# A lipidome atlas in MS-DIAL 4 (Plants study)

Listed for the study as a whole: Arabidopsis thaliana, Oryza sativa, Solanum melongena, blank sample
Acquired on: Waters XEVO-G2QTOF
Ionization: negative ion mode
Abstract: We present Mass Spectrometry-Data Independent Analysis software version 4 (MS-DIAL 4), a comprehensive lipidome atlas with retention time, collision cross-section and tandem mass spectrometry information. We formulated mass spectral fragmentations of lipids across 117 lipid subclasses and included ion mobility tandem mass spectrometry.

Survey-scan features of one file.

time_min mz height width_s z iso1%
1.24 341.913 2.6e2 3 - -
1.25 303.937 4.4e2 3 - -
1.25 399.923 4.2e2 2 - -
1.25 229.871 3.2e2 1 - -
1.25 200.861 3.2e2 2 - -
1.25 231.926 2.9e2 2 - -
1.25 197.812 3.7e2 4 - -
1.25 137.006 3.6e2 2 - -
1.26 263.889 3.2e2 6 - -
1.26 322.715 5.5e2 2 - -
1.26 178.978 3.8e2 3 - -
1.26 146.964 3.0e2 2 - -
1.26 297.865 2.8e2 2 - -
1.27 257.819 7.0e2 3 - -
1.27 261.894 4.9e2 5 - -
1.27 249.974 2.7e2 3 - -
1.27 303.943 3.3e2 3 - -
1.28 146.939 3.8e2 3 - -
1.28 197.809 2.9e2 2 - -
1.28 134.038 2.5e2 3 - -
1.29 101.934 6.4e2 4 - -
1.29 189.859 3.0e2 4 - -
1.29 207.836 2.9e2 1 - -
1.29 305.937 2.8e2 3 - -
1.29 123.056 2.6e2 1 - -
1.30 261.889 7.2e2 1 - -
1.30 322.713 6.0e2 2 - -
1.30 229.876 3.2e2 2 - -
1.31 159.975 4.1e2 4 - -
1.31 341.048 3.5e2 2 - -
1.31 160.843 3.2e2 1 - -
1.31 123.054 2.6e2 2 - -
1.31 311.166 5.4e2 2 - -
1.31 142.884 2.6e2 3 - -
1.32 257.815 5.6e2 3 - -
1.32 159.979 2.4e2 3 - -
1.32 324.714 2.7e2 4 - -
1.33 249.978 3.0e2 3 - -
1.33 115.923 4.0e2 2 - -
1.33 210.948 3.3e2 4 - -
1.33 695.478 2.5e2 2 - -
1.33 259.814 4.0e2 2 - -
1.33 187.860 3.8e2 1 - -
1.33 146.939 2.6e2 2 - -
1.34 263.891 3.3e2 1 - -
1.34 297.869 2.9e2 4 - -
1.34 340.833 2.7e2 2 - -
1.34 116.928 3.3e2 1 - -
1.35 671.463 2.7e2 4 - -
1.35 130.039 2.7e2 2 - -
1.36 206.973 3.6e2 3 - -
1.36 303.943 3.1e2 4 - -
1.36 106.040 2.9e2 5 - -
1.38 197.810 3.8e2 6 - -
1.38 205.837 3.6e2 3 - -
1.38 129.938 3.1e2 3 - -
1.38 162.843 3.1e2 2 - -
1.38 317.833 2.6e2 2 - -
1.38 215.870 2.9e2 3 - -
1.39 257.816 6.0e2 3 - -
1.39 195.814 3.6e2 3 - -
1.39 118.926 3.0e2 3 - -
1.39 263.894 2.8e2 4 - -
1.40 261.891 5.7e2 2 - -
1.40 129.934 4.0e2 3 - -
1.40 324.714 3.3e2 1 - -
1.40 187.862 2.7e2 3 - -
1.41 207.834 3.1e2 3 - -
1.42 144.882 2.9e2 3 - -
1.42 207.839 2.8e2 3 - -
1.42 125.871 2.9e2 3 - -
1.42 136.052 2.6e2 4 - -
1.43 215.870 3.1e2 2 - -
1.43 401.923 2.7e2 3 - -
1.43 256.954 2.6e2 2 - -
1.43 146.939 2.6e2 3 - -
1.44 259.813 4.5e2 3 - -
1.44 195.812 4.1e2 6 - -
1.44 199.850 3.2e2 2 - -
1.44 299.864 2.8e2 3 - -
1.44 303.940 4.4e2 3 - -
1.45 187.941 2.6e2 4 - -
1.45 162.836 2.6e2 2 - -
1.46 205.840 3.3e2 3 - -
1.46 150.066 2.7e2 3 - -
1.46 297.871 3.6e2 2 - -
1.46 320.715 3.4e2 6 - -
1.46 263.889 3.6e2 4 - -
1.47 197.809 4.4e2 5 - -
1.47 160.842 2.5e2 2 - -
1.48 159.978 3.3e2 5 - -
1.48 178.976 3.0e2 3 - -
1.49 144.881 3.7e2 1 - -
1.49 551.280 2.6e2 2 - -
1.49 365.268 3.8e2 2 - -
1.49 341.051 3.2e2 3 - -
1.49 399.924 3.1e2 2 - -
1.49 124.050 2.6e2 1 - -
1.50 187.861 3.9e2 3 - -
1.50 673.298 2.9e2 3 - -
